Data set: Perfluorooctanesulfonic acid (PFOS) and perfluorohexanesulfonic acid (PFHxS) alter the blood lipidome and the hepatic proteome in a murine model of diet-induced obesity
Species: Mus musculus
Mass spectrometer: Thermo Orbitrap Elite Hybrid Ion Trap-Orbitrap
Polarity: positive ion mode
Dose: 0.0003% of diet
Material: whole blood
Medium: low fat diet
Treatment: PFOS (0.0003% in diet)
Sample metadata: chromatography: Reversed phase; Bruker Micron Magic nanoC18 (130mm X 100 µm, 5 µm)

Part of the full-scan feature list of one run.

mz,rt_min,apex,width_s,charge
614.355,38.53,5.1e3,76,-
625.879,38.53,3.4e3,71,-
807.517,38.53,3.3e3,63,-
490.089,38.53,2.1e3,15,-
614.386,38.58,2.6e4,73,2
592.373,38.58,1.8e4,69,2
688.938,38.58,1.1e4,76,1
666.925,38.58,1.0e4,76,1
754.977,38.58,7.4e3,69,2
361.273,38.58,7.1e3,19,-
1133.650,38.58,4.3e3,73,-
357.260,38.58,4.1e3,29,-
524.274,38.58,3.8e3,46,-
589.342,38.58,3.7e3,60,-
601.388,38.58,3.1e3,65,-
578.873,38.58,2.7e3,56,-
681.397,38.58,2.4e3,23,-
670.406,38.58,2.3e3,23,-
957.545,38.65,7.6e3,76,1
548.347,38.65,5.8e3,73,-
913.519,38.69,6.1e3,77,-
397.042,38.69,4.5e3,41,-
592.342,38.69,3.4e3,90,2
526.292,38.71,9.5e3,34,-
489.106,38.71,5.3e3,89,-
508.282,38.71,4.5e3,28,-
593.376,38.71,4.0e3,60,-
825.467,38.71,3.3e3,60,-
480.308,38.79,2.4e3,36,-
790.620,38.79,1.6e3,66,-
361.234,38.86,4.3e3,32,-
577.125,38.86,4.2e3,110,-
832.583,38.86,1.9e3,101,-
480.157,38.86,1.9e3,25,-
502.292,38.94,1.6e4,19,1
563.089,38.94,6.0e3,121,1
473.076,38.94,3.6e3,113,-
740.521,38.94,1.5e3,50,-
581.242,38.94,1.3e3,46,-
484.282,38.99,8.2e3,19,-
526.328,38.99,6.2e3,55,-
429.318,38.99,1.9e3,38,-
711.145,38.99,1.6e3,58,-
376.259,38.99,1.5e3,41,-
544.339,39.06,2.1e4,38,-
545.078,39.06,4.5e3,254,-
735.958,39.06,1.9e3,38,2
354.337,39.06,1.6e3,33,-
658.927,39.06,1.5e3,17,-
455.120,39.10,6.2e3,42,-
380.135,39.10,5.5e3,16,-
566.321,39.10,3.4e3,33,-
702.954,39.10,2.3e3,33,2
547.058,39.10,1.9e3,72,-
757.970,39.10,1.6e3,26,2
469.098,39.10,1.5e3,46,-
691.932,39.10,1.4e3,16,-
636.915,39.10,1.3e3,13,-
599.115,39.16,1.2e4,13,1
424.264,39.16,1.2e4,29,1
736.575,39.16,1.4e3,29,-
399.251,39.21,4.0e4,10,1
429.219,39.21,3.3e4,26,1
421.233,39.21,3.2e4,10,1
691.461,39.21,2.7e3,8,-
714.447,39.21,2.3e3,22,-
382.283,39.21,1.6e3,40,-
365.136,39.25,6.8e3,19,-
713.443,39.25,3.0e3,12,-
708.487,39.25,2.6e3,8,-
783.166,39.25,2.0e3,41,-
619.097,39.25,1.7e3,71,-
546.079,39.25,1.7e3,58,-
680.940,39.25,1.6e3,111,-
746.604,39.25,1.4e3,39,-
669.417,39.27,5.5e3,11,1
664.462,39.27,4.5e3,11,-
647.435,39.27,3.5e3,11,-
733.556,39.27,1.6e3,114,-
576.378,39.27,1.2e3,29,-
625.391,39.29,7.5e3,15,1
620.435,39.29,4.5e3,11,-
603.408,39.29,2.9e3,17,-
581.364,39.34,9.8e3,12,1
401.288,39.34,6.2e3,14,-
445.313,39.34,4.6e3,12,-
576.409,39.34,4.4e3,12,-
479.261,39.34,3.2e3,12,-
559.383,39.34,2.9e3,12,-
931.222,39.34,1.8e3,49,-
383.128,39.34,1.8e3,17,-
405.222,39.41,2.0e4,24,-
537.339,39.41,1.3e4,15,1
493.313,39.41,1.1e4,15,-
455.313,39.41,1.2e3,20,-
449.287,39.49,6.6e3,15,-
405.262,39.49,4.9e3,12,-
389.112,39.52,3.0e4,17,1
415.087,39.52,9.6e3,12,-
550.328,39.52,3.1e3,42,-
425.288,39.52,3.0e3,41,-
399.308,39.52,1.6e3,29,-
476.313,39.55,2.7e3,57,-
383.204,39.62,1.8e4,10,-
590.320,39.62,1.5e3,24,-
927.268,39.62,1.3e3,24,-
568.338,39.70,1.7e4,42,1
494.324,39.70,7.4e3,66,1
397.078,39.70,5.4e3,106,-
531.117,39.70,2.7e3,201,-
432.068,39.70,1.7e3,80,-
379.122,39.70,1.6e3,50,-
747.481,39.70,1.5e3,20,-
629.404,39.70,1.4e3,22,-
629.194,39.75,6.1e3,300,-
637.107,39.75,2.7e3,107,-
895.508,39.75,2.5e3,18,-
542.321,39.75,1.5e3,39,-
763.430,39.82,2.0e4,25,1
807.457,39.82,1.2e4,25,1
851.482,39.82,6.2e3,25,1
471.060,39.82,4.5e3,52,1
481.816,39.82,4.3e3,21,-
780.457,39.82,4.1e3,25,-
517.298,39.82,3.8e3,25,-
514.819,39.82,3.0e3,16,-
785.412,39.82,2.9e3,21,-
525.841,39.82,2.9e3,16,-
962.624,39.82,2.8e3,21,-
517.328,39.82,2.7e3,22,-
502.328,39.82,2.6e3,51,-
400.342,39.82,2.4e3,84,-
539.310,39.82,2.3e3,21,-
536.833,39.82,2.0e3,16,-
719.405,39.90,3.3e4,21,1
857.545,39.90,1.4e4,18,1
874.571,39.90,1.3e4,18,1
879.527,39.90,8.5e3,18,1
918.598,39.90,7.3e3,21,1
901.571,39.90,7.3e3,16,1
692.404,39.90,7.0e3,21,-
697.360,39.90,6.9e3,21,-
473.271,39.90,6.0e3,16,2
736.431,39.90,5.9e3,21,-
495.284,39.90,5.6e3,25,-
923.553,39.90,5.0e3,16,-
741.386,39.90,4.9e3,25,-
473.303,39.90,4.7e3,16,-
459.803,39.90,4.2e3,13,-
945.597,39.90,2.4e3,16,-
419.228,39.90,1.8e3,41,-
547.093,39.90,1.8e3,107,-
631.352,39.97,4.5e4,22,1
769.493,39.97,4.3e4,22,1
587.326,39.97,3.3e4,22,1
813.519,39.97,3.0e4,22,1
786.519,39.97,2.6e4,22,1
742.493,39.97,2.5e4,22,1
747.448,39.97,2.4e4,27,1
830.545,39.97,2.2e4,22,1
791.474,39.97,2.1e4,22,1
835.500,39.97,1.5e4,22,1
543.300,39.97,1.3e4,22,1
520.339,39.97,7.7e3,48,1
653.334,39.97,6.6e3,25,-
499.274,39.97,5.6e3,22,-
609.308,39.97,5.2e3,22,-
648.378,39.97,4.8e3,25,-
455.248,39.97,2.8e3,30,-
426.359,39.97,2.6e3,94,-
393.212,39.97,2.0e3,27,-
468.101,39.97,2.0e3,119,-
402.358,39.97,1.8e3,74,-
584.877,39.97,1.7e3,40,-
415.254,39.97,1.5e3,63,-
929.602,39.97,1.3e3,22,-
725.467,40.05,4.4e4,22,1
681.441,40.05,3.2e4,22,1
703.422,40.05,2.8e4,22,1
659.396,40.05,2.0e4,22,1
698.467,40.05,1.9e4,22,1
637.414,40.05,1.7e4,18,1
615.370,40.05,1.1e4,22,1
797.524,40.05,8.2e3,31,1
654.441,40.05,7.9e3,22,1
753.498,40.05,7.7e3,36,1
593.388,40.05,7.3e3,27,-
709.472,40.05,5.2e3,36,1
841.550,40.05,4.9e3,36,1
814.549,40.05,4.7e3,31,1
770.523,40.05,4.7e3,36,1
858.576,40.05,3.9e3,31,-
679.409,40.05,3.9e3,18,-
665.446,40.05,3.6e3,31,-
726.497,40.05,3.6e3,31,-
902.603,40.05,2.5e3,36,-
537.148,40.05,2.3e3,124,-
820.509,40.05,1.9e3,35,-
682.471,40.05,1.8e3,18,-
773.524,40.12,5.9e3,18,-
571.343,40.12,5.7e3,31,-
790.550,40.12,5.6e3,18,-
591.357,40.12,5.4e3,18,-
635.383,40.12,4.8e3,18,-
839.531,40.12,3.2e3,18,-
523.113,40.12,2.6e3,34,-
544.339,40.19,2.7e4,51,1
707.453,40.19,1.4e4,18,1
729.498,40.19,1.0e4,18,-
751.479,40.19,1.0e4,18,-
685.471,40.19,9.8e3,18,-
746.524,40.19,9.2e3,18,1
702.498,40.19,9.1e3,18,-
795.506,40.19,5.2e3,18,-
547.331,40.19,3.6e3,27,-
527.331,40.19,1.5e3,55,-
469.081,40.27,3.7e4,60,1
663.427,40.27,1.8e4,18,1
619.401,40.27,1.5e4,18,1
658.472,40.27,1.1e4,13,1
407.201,40.27,1.1e4,13,-
641.445,40.27,8.6e3,18,-
614.446,40.27,6.6e3,18,-
597.419,40.27,4.0e3,22,-
360.323,40.27,3.1e3,68,-
757.529,40.27,2.1e3,19,-
730.529,40.27,1.9e3,28,-
746.604,40.27,1.6e3,42,-
575.375,40.34,1.5e4,17,-
669.476,40.34,1.8e3,24,-
686.502,40.34,1.7e3,27,-
531.349,40.42,1.3e4,14,-
487.323,40.42,1.1e4,16,-
560.377,40.42,2.7e3,15,-
415.357,40.42,2.2e3,93,-
727.459,40.42,2.0e3,12,-
427.304,40.42,1.5e3,53,-
642.477,40.42,1.5e3,24,-
705.477,40.42,1.4e3,16,-
521.117,40.48,9.0e3,58,1
443.298,40.48,7.9e3,12,-
399.272,40.48,5.9e3,12,-
639.406,40.48,5.4e3,18,1
433.255,40.48,4.0e3,18,-
683.432,40.48,3.3e3,15,1
477.281,40.48,2.3e3,15,-
565.333,40.48,2.3e3,16,-
678.476,40.48,2.2e3,15,-
634.450,40.50,3.3e3,18,-
617.424,40.50,2.4e3,18,-
415.321,40.50,2.1e3,27,-
611.354,40.50,1.1e3,11,-
595.380,40.54,9.3e3,15,1
590.425,40.54,4.2e3,19,1
573.398,40.54,3.6e3,13,-
529.372,40.54,3.5e3,18,-
485.346,40.54,3.3e3,17,-
410.115,40.54,1.2e3,28,-
417.373,40.54,1.1e3,24,-
507.328,40.59,1.5e4,15,1
551.354,40.59,1.3e4,18,1
546.399,40.59,3.6e3,11,-
471.096,40.59,3.0e3,68,-
354.809,40.59,1.6e3,24,-
397.295,40.59,1.3e3,10,-
472.060,40.59,1.2e3,13,-
485.360,40.59,1.2e3,24,-
403.018,40.59,1.2e3,52,-
367.336,40.59,1.1e3,41,-
463.303,40.64,1.4e4,15,1
441.321,40.64,2.8e3,19,-
521.998,40.64,1.0e3,17,-
419.277,40.67,1.7e4,15,1
425.215,40.67,1.1e4,10,-
375.250,40.67,8.2e3,13,-
746.980,40.67,1.1e3,22,-
545.115,40.67,1.1e3,29,-
433.089,40.75,4.2e3,78,-
409.115,40.85,4.7e3,50,-
354.628,40.89,1.3e3,29,-
354.675,40.89,1.3e3,53,-
355.465,40.89,1.1e3,31,-
383.141,40.96,1.7e4,15,-
373.103,40.96,1.4e4,213,-
394.405,40.96,1.7e3,56,-
381.261,40.96,1.5e3,26,-
913.519,40.96,1.4e3,35,-
355.487,40.96,1.1e3,31,-
405.222,41.03,2.4e4,16,1
496.200,41.03,1.2e4,18,1
385.293,41.03,3.0e3,25,-
354.193,41.03,2.7e3,22,2
1089.623,41.03,1.7e3,34,-
389.305,41.03,1.2e3,23,-
420.031,41.03,1.2e3,31,-
361.060,41.10,1.1e3,48,-
463.129,41.15,4.3e4,12,-
760.980,41.15,7.4e3,15,-
850.249,41.30,3.6e4,22,1
788.615,41.30,3.3e4,23,1
810.599,41.30,3.3e4,22,1
734.568,41.30,2.9e4,23,1
635.128,41.30,2.8e4,22,1
544.339,41.30,2.5e4,22,1
765.155,41.30,2.1e4,22,1
1001.284,41.30,2.0e4,23,-
1072.305,41.30,1.9e4,22,1
782.567,41.30,1.8e4,23,1
924.267,41.30,1.8e4,22,1
360.062,41.30,1.7e4,38,-
708.168,41.30,1.6e4,22,-
907.258,41.30,1.4e4,22,-
776.230,41.30,1.3e4,23,1
781.186,41.30,1.3e4,22,1
709.147,41.30,1.2e4,22,-
1078.261,41.30,1.1e4,22,1
1220.343,41.30,9.2e3,22,1
784.584,41.30,8.9e3,23,1
802.179,41.30,8.1e3,33,1
487.360,41.30,7.3e3,22,-
758.220,41.30,6.2e3,18,-
453.141,41.30,5.9e3,9,-
770.525,41.30,5.5e3,23,-
575.411,41.30,5.5e3,22,-
834.219,41.30,5.0e3,18,-
520.339,41.30,5.0e3,30,-
783.165,41.30,4.6e3,23,-
980.276,41.30,4.3e3,72,1
619.437,41.30,4.0e3,26,-
577.518,41.30,4.0e3,30,-
1225.298,41.30,3.9e3,47,-
1151.279,41.30,3.9e3,43,1
726.499,41.30,3.8e3,22,-
713.503,41.30,3.8e3,13,-
780.515,41.30,3.7e3,26,-
1081.258,41.30,3.6e3,21,-
811.667,41.30,3.5e3,33,-
419.038,41.30,3.3e3,20,-
810.018,41.30,3.2e3,26,-
478.998,41.30,3.1e3,29,-
1295.362,41.30,3.0e3,42,-
764.434,41.30,2.9e3,30,-
786.599,41.38,2.7e4,23,1
639.627,41.38,2.4e4,80,1
855.204,41.38,2.3e4,22,1
806.568,41.38,1.7e4,23,1
554.175,41.38,1.2e4,33,-
443.334,41.38,9.2e3,26,-
565.053,41.38,9.1e3,66,1
930.224,41.38,7.6e3,22,1
565.565,41.38,6.5e3,60,-
753.611,41.38,6.2e3,23,1
1146.324,41.38,5.9e3,23,1
732.552,41.38,5.9e3,23,-
589.959,41.38,5.7e3,23,-
595.582,41.38,5.5e3,76,1
536.164,41.38,5.3e3,68,-
765.490,41.38,5.3e3,26,2
531.385,41.38,5.0e3,22,-
743.477,41.38,4.2e3,68,2
354.726,41.38,4.0e3,63,-
537.148,41.38,4.0e3,22,-
355.532,41.38,3.6e3,97,-
711.144,41.38,3.6e3,26,-
798.215,41.38,3.5e3,105,-
787.503,41.38,3.4e3,31,2
746.604,41.38,3.3e3,35,-
1228.296,41.38,3.2e3,29,-
471.329,41.38,3.2e3,22,-
648.436,41.38,3.2e3,29,-
1169.275,41.38,3.2e3,84,-
655.381,41.38,2.8e3,25,-
369.336,41.38,2.7e3,23,-
1003.285,41.38,2.5e3,15,-
669.477,41.38,2.3e3,35,-
771.077,41.45,4.7e3,26,-
721.464,41.45,4.2e3,68,2
699.451,41.45,3.5e3,46,-
603.533,41.45,3.4e3,22,-
910.255,41.45,3.1e3,18,-
785.129,41.45,3.1e3,77,-
610.985,41.45,2.6e3,31,-
714.090,41.45,2.6e3,67,-
1024.237,41.52,6.8e3,23,-
814.630,41.52,5.4e3,23,1
354.346,41.52,4.2e3,20,3
669.154,41.52,3.5e3,31,-
787.108,41.52,3.3e3,54,-
354.652,41.52,2.1e3,25,-
535.006,41.52,1.8e3,38,-
354.636,41.59,3.3e3,38,-
354.796,41.59,2.5e3,27,-
355.419,41.59,2.2e3,21,-
355.354,41.59,1.6e3,38,-
354.806,41.61,5.0e3,94,-
354.741,41.61,4.0e3,63,-
354.719,41.61,3.7e3,48,-
355.402,41.61,3.0e3,34,-
595.135,41.67,2.0e4,46,1
361.060,41.67,4.5e3,75,-
